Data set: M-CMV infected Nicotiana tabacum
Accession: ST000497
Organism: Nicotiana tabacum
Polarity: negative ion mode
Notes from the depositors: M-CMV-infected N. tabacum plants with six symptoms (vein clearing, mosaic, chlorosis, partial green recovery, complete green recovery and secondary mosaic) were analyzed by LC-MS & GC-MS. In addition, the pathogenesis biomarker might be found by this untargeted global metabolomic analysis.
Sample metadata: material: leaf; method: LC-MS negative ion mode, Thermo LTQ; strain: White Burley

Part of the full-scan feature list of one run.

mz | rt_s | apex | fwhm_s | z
283.4 | 350 | 1.2e6 | 2 | 1
567.0 | 350 | 2.6e4 | 2 | 1
94.9 | 350 | 1.5e4 | 45 | -
728.7 | 350 | 1.3e4 | 19 | -
800.9 | 350 | 7.9e3 | 2 | 1
806.3 | 350 | 1.1e4 | 19 | -
400.2 | 351 | 1.3e4 | 3 | -
356.3 | 351 | 9.7e3 | 2 | -
616.7 | 351 | 8.8e3 | 9 | -
777.2 | 352 | 1.5e5 | 10 | 1
401.0 | 352 | 3.7e4 | 3 | 1
357.1 | 352 | 3.1e4 | 3 | 1
844.3 | 352 | 2.4e4 | 23 | 1
726.7 | 352 | 1.7e4 | 26 | -
805.3 | 352 | 1.6e4 | 19 | -
520.6 | 352 | 1.3e4 | 28 | -
537.7 | 352 | 9.6e3 | 11 | -
858.2 | 352 | 6.0e4 | 21 | 1
862.3 | 352 | 2.6e4 | 4 | 1
173.0 | 352 | 2.3e4 | 55 | -
848.3 | 352 | 1.3e4 | 16 | -
763.3 | 353 | 4.4e4 | 10 | -
776.5 | 353 | 3.6e4 | 7 | -
309.4 | 353 | 9.1e3 | 2 | -
282.5 | 353 | 7.4e3 | 14 | -
792.6 | 353 | 2.0e4 | 16 | -
536.7 | 353 | 2.0e4 | 12 | -
727.7 | 354 | 8.9e3 | 17 | -
570.1 | 355 | 1.2e4 | 2 | -
480.5 | 356 | 1.6e5 | 2 | 1
542.0 | 356 | 3.4e4 | 2 | 1
397.1 | 356 | 1.7e4 | 2 | -
353.1 | 356 | 1.1e4 | 3 | -
662.9 | 356 | 1.4e4 | 27 | -
804.7 | 358 | 1.2e4 | 6 | -
864.1 | 358 | 7.6e3 | 6 | -
599.4 | 358 | 7.2e3 | 3 | -
866.3 | 359 | 1.6e4 | 13 | 1
334.5 | 359 | 8.7e3 | 4 | 1
879.2 | 359 | 7.7e3 | 5 | -
808.4 | 359 | 7.7e3 | 4 | -
297.4 | 359 | 7.2e3 | 4 | 1
880.1 | 360 | 4.9e4 | 10 | -
373.2 | 360 | 1.3e4 | 16 | -
397.0 | 360 | 1.7e4 | 3 | -
398.1 | 360 | 9.6e3 | 8 | -
106.2 | 360 | 8.9e3 | 2 | -
161.0 | 361 | 1.6e4 | 74 | 1
791.7 | 361 | 1.3e4 | 27 | -
843.0 | 361 | 7.7e3 | 4 | -
863.5 | 362 | 1.1e4 | 4 | -
881.2 | 362 | 2.4e4 | 11 | 1
831.3 | 363 | 4.6e4 | 10 | -
879.6 | 363 | 2.2e4 | 3 | -
355.0 | 363 | 1.1e4 | 26 | -
519.6 | 364 | 4.0e4 | 48 | -
833.3 | 365 | 1.5e5 | 13 | -
817.7 | 365 | 1.6e4 | 13 | -
863.2 | 365 | 6.9e3 | 7 | -
751.7 | 366 | 1.4e4 | 11 | -
667.5 | 366 | 7.9e3 | 21 | -
832.2 | 366 | 3.6e5 | 14 | -
818.3 | 366 | 8.5e4 | 16 | 1
659.8 | 366 | 1.4e4 | 10 | -
106.2 | 366 | 9.1e3 | 9 | -
773.7 | 366 | 7.7e3 | 27 | -
776.7 | 367 | 1.5e4 | 12 | -
399.0 | 367 | 1.3e4 | 25 | -
750.7 | 367 | 2.5e4 | 11 | -
888.2 | 367 | 9.2e3 | 21 | -
418.6 | 367 | 8.1e3 | 22 | -
559.7 | 368 | 1.4e5 | 49 | -
620.8 | 368 | 2.6e4 | 22 | 1
638.5 | 368 | 1.0e4 | 8 | -
517.6 | 368 | 1.7e5 | 49 | 1
409.5 | 368 | 8.7e3 | 3 | 1
638.9 | 368 | 6.9e3 | 4 | -
164.1 | 369 | 1.2e4 | 35 | -
668.6 | 369 | 1.0e4 | 6 | -
560.7 | 369 | 7.1e4 | 48 | -
459.6 | 369 | 2.2e4 | 49 | -
744.7 | 369 | 1.9e4 | 14 | 1
760.7 | 369 | 1.8e4 | 48 | -
808.3 | 370 | 1.3e4 | 8 | -
742.7 | 371 | 9.0e3 | 11 | -
834.2 | 371 | 1.4e5 | 10 | 1
311.5 | 371 | 2.1e4 | 3 | 1
886.3 | 371 | 2.1e4 | 9 | 1
593.8 | 371 | 7.4e3 | 11 | -
665.0 | 371 | 7.2e3 | 22 | -
860.2 | 371 | 4.9e4 | 11 | 1
280.5 | 371 | 1.2e4 | 2 | -
356.0 | 371 | 8.7e3 | 2 | -
794.5 | 372 | 7.6e3 | 5 | -
637.5 | 372 | 1.9e4 | 20 | -
845.5 | 372 | 8.9e3 | 6 | -
637.9 | 373 | 9.7e3 | 6 | -
885.5 | 373 | 8.8e3 | 2 | -
398.2 | 373 | 8.0e3 | 3 | -
873.7 | 373 | 2.1e4 | 46 | -
855.7 | 373 | 7.2e3 | 5 | -
373.0 | 374 | 2.4e5 | 2 | 1
329.1 | 374 | 1.5e5 | 2 | 1
255.3 | 374 | 1.1e5 | 2 | 1
372.4 | 374 | 9.5e4 | 2 | -
328.5 | 374 | 4.2e4 | 4 | -
135.0 | 374 | 3.2e4 | 2 | -
90.9 | 374 | 2.5e4 | 3 | -
592.7 | 374 | 1.3e4 | 9 | -
774.8 | 374 | 7.9e3 | 14 | -
846.3 | 374 | 2.9e4 | 9 | 1
820.4 | 374 | 5.2e4 | 11 | 1
166.1 | 375 | 1.8e4 | 52 | -
92.2 | 375 | 1.4e4 | 15 | -
872.4 | 375 | 1.1e4 | 8 | -
167.1 | 375 | 7.6e3 | 34 | -
165.1 | 376 | 2.9e4 | 50 | -
144.9 | 377 | 4.1e4 | 12 | -
254.5 | 379 | 8.3e3 | 16 | -
92.3 | 382 | 1.4e4 | 10 | -
